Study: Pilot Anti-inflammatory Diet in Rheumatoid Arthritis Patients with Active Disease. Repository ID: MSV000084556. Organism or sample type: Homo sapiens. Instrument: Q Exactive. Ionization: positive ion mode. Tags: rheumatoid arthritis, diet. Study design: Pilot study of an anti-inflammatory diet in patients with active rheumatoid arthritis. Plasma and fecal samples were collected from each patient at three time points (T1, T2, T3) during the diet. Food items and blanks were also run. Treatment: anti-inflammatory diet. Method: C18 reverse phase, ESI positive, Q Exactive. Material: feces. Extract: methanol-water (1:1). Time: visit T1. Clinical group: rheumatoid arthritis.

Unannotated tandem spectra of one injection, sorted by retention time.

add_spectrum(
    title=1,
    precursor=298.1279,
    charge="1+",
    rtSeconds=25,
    mz_array=[298.127,168.066,164.071,148.061,135.044,129.102,120.081,107.049,84.081,70.066],
    intensity_array=[100,16,12,48,10,10,9,11,19,11]
)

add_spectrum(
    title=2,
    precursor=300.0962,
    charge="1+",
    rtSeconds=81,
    mz_array=[300.096,282.133,237.884,169.099,124.112,86.097,84.081,72.082,70.066,58.966],
    intensity_array=[100,7,5,5,10,8,5,6,14,3]
)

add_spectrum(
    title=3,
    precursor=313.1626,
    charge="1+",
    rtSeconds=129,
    mz_array=[313.161,136.076,129.103,120.081,110.071,86.097,84.082,72.081,70.066],
    intensity_array=[100,6,7,6,6,19,9,5,10]
)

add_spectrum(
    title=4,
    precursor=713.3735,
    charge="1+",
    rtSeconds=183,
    mz_array=[375.189,361.174,204.063,86.097],
    intensity_array=[23,100,25,5]
)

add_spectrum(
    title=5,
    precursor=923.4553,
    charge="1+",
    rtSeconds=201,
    mz_array=[448.225,443.505,440.254,407.336,315.171,313.154,311.139,123.129,112.877,83.086],
    intensity_array=[29,7,21,6,100,12,15,6,6,6]
)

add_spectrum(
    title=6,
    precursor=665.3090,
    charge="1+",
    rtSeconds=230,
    mz_array=[633.325,490.705,454.193,357.179,331.162,315.169,232.095,206.079,148.073,86.097],
    intensity_array=[9,6,16,99,33,11,100,8,41,6]
)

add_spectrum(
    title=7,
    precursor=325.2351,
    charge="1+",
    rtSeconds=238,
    mz_array=[325.236,320.250,302.094,202.085,176.055,126.092,95.086,83.086,56.087,55.055],
    intensity_array=[100,3,3,5,3,6,3,5,2,3]
)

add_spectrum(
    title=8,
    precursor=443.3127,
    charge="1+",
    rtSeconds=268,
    mz_array=[443.318,421.420,416.414,413.113,191.107,173.133,168.101,126.092,83.086,81.071],
    intensity_array=[100,8,8,8,8,9,8,10,12,8]
)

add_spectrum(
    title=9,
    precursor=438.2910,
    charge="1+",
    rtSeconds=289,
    mz_array=[438.291,378.268,276.257,123.117],
    intensity_array=[100,12,4,6]
)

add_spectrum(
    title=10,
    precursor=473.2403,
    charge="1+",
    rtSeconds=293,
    mz_array=[473.240,437.263,137.046,80.949],
    intensity_array=[9,16,48,100]
)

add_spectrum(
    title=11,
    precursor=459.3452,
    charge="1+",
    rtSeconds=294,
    mz_array=[459.346,441.338,272.083,270.792,165.092,149.097,109.101,72.036,69.071],
    intensity_array=[100,10,8,7,11,10,10,6,7]
)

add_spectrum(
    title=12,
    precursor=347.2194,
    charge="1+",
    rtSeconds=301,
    mz_array=[347.219,288.153,287.198,193.121,192.810,171.794,171.113,129.907,86.097,83.011],
    intensity_array=[100,6,8,6,5,6,6,6,10,12]
)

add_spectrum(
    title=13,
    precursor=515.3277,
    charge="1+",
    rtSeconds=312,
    mz_array=[515.323,314.860,231.872,227.100,137.046,133.087,100.110,95.129,89.060,81.071],
    intensity_array=[29,5,5,5,100,5,5,5,12,5]
)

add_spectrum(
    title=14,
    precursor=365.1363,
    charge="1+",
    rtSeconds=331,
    mz_array=[365.137,309.058,283.242,211.148,171.116,145.101,121.101,109.102,95.086,81.071],
    intensity_array=[100,7,10,14,8,7,6,6,7,6]
)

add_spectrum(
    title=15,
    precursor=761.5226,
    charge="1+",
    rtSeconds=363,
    mz_array=[545.657,539.931,423.244,377.236,359.226,335.226,116.986,98.976],
    intensity_array=[4,4,10,100,8,12,11,33]
)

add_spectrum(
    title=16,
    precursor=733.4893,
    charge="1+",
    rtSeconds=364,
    mz_array=[395.210,393.199,367.213,297.100,245.032,241.036,227.022,203.021,195.069,157.017],
    intensity_array=[100,10,10,17,11,28,14,16,9,13]
)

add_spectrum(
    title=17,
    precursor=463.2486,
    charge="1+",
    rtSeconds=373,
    mz_array=[463.247,438.331,403.285,277.227,146.968],
    intensity_array=[100,8,14,7,6]
)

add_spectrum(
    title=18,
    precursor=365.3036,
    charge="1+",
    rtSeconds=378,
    mz_array=[365.303,135.117,121.102,109.102,107.086,95.086,93.070,83.086,81.071,67.055],
    intensity_array=[100,18,27,24,16,47,22,13,45,37]
)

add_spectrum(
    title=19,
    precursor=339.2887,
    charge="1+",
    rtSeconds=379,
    mz_array=[339.287,135.117,121.102,113.060,109.102,95.086,83.086,81.071,69.071,67.055],
    intensity_array=[59,36,45,65,63,100,43,88,45,56]
)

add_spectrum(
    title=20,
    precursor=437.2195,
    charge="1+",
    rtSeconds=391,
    mz_array=[437.220,283.048,269.031,199.027,195.032,190.985,183.032,181.052,171.032,157.016],
    intensity_array=[100,32,32,35,31,27,29,34,31,31]
)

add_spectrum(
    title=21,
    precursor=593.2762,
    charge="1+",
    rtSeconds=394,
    mz_array=[593.277,534.263,533.255,489.267,350.348,339.341,113.981],
    intensity_array=[100,4,11,11,3,4,3]
)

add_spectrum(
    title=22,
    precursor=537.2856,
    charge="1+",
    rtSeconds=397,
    mz_array=[537.285,522.261,509.289,437.269,436.260,422.243,267.039,189.955,182.832],
    intensity_array=[100,10,29,16,6,5,5,4,4]
)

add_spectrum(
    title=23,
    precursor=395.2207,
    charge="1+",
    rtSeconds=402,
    mz_array=[349.188,331.178,313.167,189.006,187.027,177.006,174.990,173.011,158.995,116.972],
    intensity_array=[47,100,48,68,23,39,67,53,35,34]
)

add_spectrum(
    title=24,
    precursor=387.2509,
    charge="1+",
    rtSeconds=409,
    mz_array=[387.251,333.175,327.843,146.008,115.072,95.086,83.936],
    intensity_array=[100,8,8,6,7,5,6]
)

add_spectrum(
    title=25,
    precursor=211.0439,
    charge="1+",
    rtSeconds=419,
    mz_array=[187.995,169.080,168.077,152.007,151.012,150.067,137.968,119.958,115.088,82.027],
    intensity_array=[7,19,18,100,13,5,16,45,4,4]
)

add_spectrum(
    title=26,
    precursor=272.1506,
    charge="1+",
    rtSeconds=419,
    mz_array=[272.151,231.124,230.141,64.923],
    intensity_array=[100,22,46,6]
)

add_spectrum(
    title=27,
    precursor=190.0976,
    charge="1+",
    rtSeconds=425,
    mz_array=[190.096,173.082,149.082,149.071,149.023,148.087,125.071,107.061,84.045,66.035],
    intensity_array=[100,6,9,7,7,8,28,22,13,7]
)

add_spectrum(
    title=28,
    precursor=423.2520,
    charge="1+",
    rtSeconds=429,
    mz_array=[377.220,359.209,341.199,203.022,189.006,177.006,174.990,173.011,158.995,116.972],
    intensity_array=[43,94,50,31,100,56,63,49,34,38]
)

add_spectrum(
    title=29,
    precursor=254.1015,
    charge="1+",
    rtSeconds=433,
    mz_array=[254.101,195.013,80.030],
    intensity_array=[64,100,15]
)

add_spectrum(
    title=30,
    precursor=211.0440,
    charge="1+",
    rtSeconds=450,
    mz_array=[202.802,194.017,169.081,168.077,161.935,152.007,151.070,151.012,150.066,119.958],
    intensity_array=[5,7,32,48,6,100,8,13,9,10]
)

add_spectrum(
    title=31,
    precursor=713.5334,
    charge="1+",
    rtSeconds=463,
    mz_array=[618.499,564.572,393.262,333.236,319.193,305.173,224.138,153.053,140.045,97.027],
    intensity_array=[9,8,100,15,8,58,9,24,18,16]
)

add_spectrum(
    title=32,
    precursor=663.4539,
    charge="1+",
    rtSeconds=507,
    mz_array=[607.392,551.328,495.266,439.203,383.141,327.078,57.071],
    intensity_array=[20,50,100,56,40,22,15]
)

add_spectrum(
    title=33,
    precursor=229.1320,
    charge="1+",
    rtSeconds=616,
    mz_array=[188.106,187.098,147.079,147.067,132.141],
    intensity_array=[100,26,14,15,4]
)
